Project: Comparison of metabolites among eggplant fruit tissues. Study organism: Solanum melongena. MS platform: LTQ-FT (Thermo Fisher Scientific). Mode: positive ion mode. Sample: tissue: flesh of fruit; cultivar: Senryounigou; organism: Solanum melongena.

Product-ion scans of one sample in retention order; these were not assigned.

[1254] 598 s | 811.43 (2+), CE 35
mz,intensity
666.16,14
667.09,4
680.11,55
681.04,12
722.36,8
723.14,8
727.60,5
736.65,100
737.57,20
788.19,15
789.17,5
793.39,6
794.14,4
994.53,6
1065.60,8
1066.53,4
1164.67,16
1165.64,8
1166.57,5
1221.56,8
1222.64,6

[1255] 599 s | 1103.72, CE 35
mz,intensity
339.29,12
485.46,14
486.34,14
504.23,5
514.26,7
536.30,6
607.42,13
608.35,5
632.41,8
647.29,34
648.48,8
649.44,4
665.35,100
666.28,37
667.26,7
745.42,4
834.16,5
835.18,4
892.47,17
893.44,9
1043.44,40
1044.57,26
1045.48,5
1083.72,25
1084.64,15
1085.90,4

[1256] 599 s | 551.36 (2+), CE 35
mz,intensity
185.41,5
210.27,10
211.21,7
243.03,3
324.26,43
325.33,13
373.21,4
389.95,4
423.36,3
438.52,4
485.83,8
495.29,10
496.46,3
536.38,3
633.49,7
778.37,100
779.37,40
780.43,4
859.45,8
860.65,5
922.57,9
988.44,11
989.44,5

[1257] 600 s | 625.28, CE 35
mz,intensity
338.17,4
381.19,16
395.45,24
396.35,7
411.32,9
413.29,68
414.43,12
576.19,3
593.26,14
607.31,100
608.46,36

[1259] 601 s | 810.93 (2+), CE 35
mz,intensity
308.20,3
456.29,4
538.31,3
666.07,29
666.96,4
671.85,4
680.06,95
681.08,26
722.70,24
723.57,9
727.77,8
728.59,3
736.42,100
737.05,100
738.11,8
780.52,3
788.20,33
789.10,5
793.26,18
794.11,7
994.38,9
995.58,4
1065.46,15
1066.58,8
1164.54,26
1165.52,15
1166.59,6
1221.65,21
1222.65,10
1223.66,4

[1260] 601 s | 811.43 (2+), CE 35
mz,intensity
308.31,3
666.17,15
667.06,4
679.85,34
680.59,31
722.80,16
727.77,4
736.63,100
737.58,21
788.13,19
789.17,3
793.22,7
794.18,5
994.49,4
1065.47,8
1066.55,4
1164.61,18
1165.68,8
1166.66,4
1221.65,6
1222.78,6

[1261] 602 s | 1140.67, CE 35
mz,intensity
1010.71,6
1053.64,5
1081.62,100
1082.64,49
1083.62,20
1084.76,8
1121.67,34
1122.66,27
1123.69,8

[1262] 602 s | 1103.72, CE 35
mz,intensity
339.38,5
391.14,5
485.34,14
486.47,12
504.43,4
536.29,5
598.44,3
607.31,11
632.08,4
647.36,27
648.30,10
665.35,100
666.35,29
667.47,7
834.47,5
859.49,8
873.84,5
891.65,8
892.41,10
893.62,3
1043.41,41
1044.46,28
1045.50,3
1083.86,18
1084.71,14
1085.85,6

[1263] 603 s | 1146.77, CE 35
mz,intensity
665.38,4
1043.75,3
1086.85,3
1101.44,100
1102.38,10

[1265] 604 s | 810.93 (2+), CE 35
mz,intensity
308.33,4
439.32,4
665.85,12
666.75,10
680.09,72
680.99,10
722.61,16
723.44,4
727.46,5
728.26,3
736.65,100
737.48,20
788.17,18
789.01,10
793.64,10
994.52,3
1065.51,10
1066.58,5
1164.60,17
1165.56,11
1166.77,6
1221.61,8
1222.52,8

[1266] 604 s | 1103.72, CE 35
mz,intensity
339.23,9
367.38,3
391.30,4
485.44,11
486.43,17
504.24,4
514.36,4
607.42,14
632.40,10
647.38,20
648.41,9
665.30,100
666.37,44
667.52,5
745.38,5
834.48,11
892.37,17
893.15,6
970.52,3
1043.35,35
1044.48,22
1045.50,13
1083.61,23
1084.58,20

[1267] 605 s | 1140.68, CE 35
mz,intensity
1010.51,4
1011.72,4
1081.67,100
1082.71,58
1083.65,20
1084.72,9
1121.68,32
1122.71,23
1123.78,8

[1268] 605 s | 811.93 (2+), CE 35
mz,intensity
665.90,11
666.65,8
680.11,61
681.20,13
722.64,11
723.56,6
728.15,5
736.68,100
737.72,22
788.17,18
789.05,6
793.15,10
794.23,4
994.57,4
995.52,3
1065.56,9
1066.58,6
1164.53,19
1165.55,16
1166.69,4
1221.67,8
1222.62,5

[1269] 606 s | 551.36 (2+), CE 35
mz,intensity
183.37,4
185.19,4
210.48,11
211.30,14
243.16,4
324.32,100
325.55,13
388.22,4
389.75,5
390.57,6
422.24,5
437.43,5
438.25,6
462.02,4
471.17,5
480.94,4
495.04,17
495.85,6
536.27,6
541.86,4
632.46,8
633.43,10
665.39,8
676.56,5
720.46,9
731.64,6
760.49,4
778.38,99
779.36,42
780.39,4
859.48,17
860.60,9
874.27,7
970.50,5
988.58,29
989.57,18

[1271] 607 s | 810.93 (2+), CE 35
mz,intensity
666.24,18
667.16,3
671.60,3
680.11,64
681.04,11
722.43,9
723.23,8
727.81,5
736.65,100
737.59,20
788.11,16
789.05,6
793.12,7
794.18,3
994.54,4
1065.61,7
1066.61,4
1164.62,18
1165.53,12
1166.51,5
1221.57,9
1222.69,7

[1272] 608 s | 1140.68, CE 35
mz,intensity
1010.75,4
1081.67,100
1082.67,59
1083.62,24
1084.64,7
1111.65,3
1121.70,39
1122.66,15
1123.79,14

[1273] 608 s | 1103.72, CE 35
mz,intensity
339.44,5
456.24,4
485.29,11
486.31,17
487.21,3
488.26,4
504.20,6
536.40,5
598.30,3
607.37,7
632.61,4
647.31,25
648.38,6
665.28,100
666.30,41
667.32,9
834.60,4
859.45,5
891.59,5
892.52,13
893.44,6
988.88,4
1043.54,38
1044.50,15
1045.53,15
1083.57,23
1084.69,20
1085.53,4

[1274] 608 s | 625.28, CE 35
mz,intensity
195.12,5
395.32,16
396.30,8
411.42,7
413.25,42
414.33,12
593.44,10
607.32,100
608.34,29
609.38,5

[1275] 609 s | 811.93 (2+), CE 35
mz,intensity
308.30,7
439.39,5
555.43,4
666.04,25
667.02,10
680.09,97
681.09,20
722.65,35
723.63,5
727.49,7
728.55,4
736.42,100
737.07,93
738.17,12
787.95,11
788.60,12
789.51,4
793.21,14
794.05,7
994.59,8
1065.55,17
1066.58,10
1164.59,31
1165.56,21
1166.59,8
1221.61,16
1222.56,4

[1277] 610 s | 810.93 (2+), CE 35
mz,intensity
308.38,3
456.34,4
666.17,28
667.06,7
679.85,55
680.54,51
681.48,5
722.70,22
723.69,5
727.80,11
728.52,3
736.37,82
737.12,100
788.09,23
789.59,4
792.81,5
793.66,13
994.56,9
995.55,3
1065.54,14
1066.49,9
1164.59,30
1165.55,17
1166.73,6
1221.63,12
1222.63,8
1223.57,3

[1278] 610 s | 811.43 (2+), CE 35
mz,intensity
456.31,3
665.86,8
666.49,13
680.04,58
681.09,15
722.73,18
727.70,7
728.48,5
736.61,100
737.55,28
788.16,20
789.08,6
793.20,9
994.58,4
1065.53,9
1066.54,6
1164.61,21
1165.61,10
1166.72,5
1221.58,10
1222.62,5

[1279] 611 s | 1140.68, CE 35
mz,intensity
1010.74,6
1053.64,6
1054.67,4
1081.68,100
1082.72,55
1083.69,24
1084.61,5
1111.78,3
1121.69,38
1122.67,31
1123.82,11

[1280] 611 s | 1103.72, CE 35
mz,intensity
338.99,5
340.46,4
391.18,5
485.43,10
486.28,10
504.45,3
514.44,3
536.38,5
607.38,11
632.48,7
638.58,3
647.39,26
648.42,10
665.37,100
666.31,40
667.30,8
745.41,3
834.26,10
860.65,3
875.64,4
891.57,5
892.50,11
893.62,7
1043.35,28
1044.43,20
1045.36,10
1083.79,23
1084.79,10
1085.60,4

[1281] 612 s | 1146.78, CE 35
mz,intensity
665.22,3
892.51,4
1083.58,3
1086.61,5
1101.45,100
1102.38,15

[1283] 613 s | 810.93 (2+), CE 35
mz,intensity
308.37,4
439.28,3
665.85,11
666.61,14
680.07,59
681.07,11
722.36,8
723.19,13
728.07,6
736.64,100
737.61,21
788.16,19
789.02,4
793.20,7
794.28,4
994.56,4
1065.61,8
1066.67,5
1164.58,21
1165.62,12
1166.60,4
1221.62,6
1222.59,5

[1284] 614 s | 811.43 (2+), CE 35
mz,intensity
666.05,15
666.93,4
680.14,55
681.18,7
722.41,7
723.10,10
728.01,5
736.67,100
737.73,20
788.14,18
789.12,4
793.75,9
994.54,3
1065.62,8
1066.58,4
1164.60,15
1165.60,11
1166.65,4
1221.62,8
1222.60,4

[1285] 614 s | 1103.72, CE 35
mz,intensity
339.26,10
391.21,5
485.34,11
486.22,11
536.43,4
607.46,11
608.41,6
609.53,3
632.51,10
647.39,22
648.48,10
665.29,100
666.40,38
667.45,8
745.22,6
746.16,4
834.44,5
859.10,4
874.39,4
891.62,4
892.48,12
893.52,8
1043.44,35
1044.49,18
1046.50,3
1083.64,22
1084.62,19

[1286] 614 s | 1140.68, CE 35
mz,intensity
914.58,4
1010.67,4
1053.62,4
1081.64,100
1082.68,57
1083.79,21
1121.70,48
1122.76,16
1123.75,7

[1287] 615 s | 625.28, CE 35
mz,intensity
186.29,3
194.90,5
321.36,4
336.14,4
354.42,4
381.25,11
395.44,15
396.47,7
411.42,9
413.21,53
414.42,21
436.59,3
448.16,3
538.14,3
593.40,21
594.23,7
605.39,5
607.32,100
608.37,48

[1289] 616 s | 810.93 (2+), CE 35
mz,intensity
308.36,4
407.27,3
538.61,4
666.12,29
667.05,7
671.24,4
679.82,48
680.52,46
681.63,7
722.71,18
723.52,6
727.61,11
728.51,5
736.36,100
737.11,97
738.00,9
788.14,26
789.13,6
792.83,4
793.64,15
966.82,4
994.57,5
995.56,4
1065.61,15
1066.65,8
1164.58,28
1165.58,18
1166.70,8
1221.63,20
1222.66,7
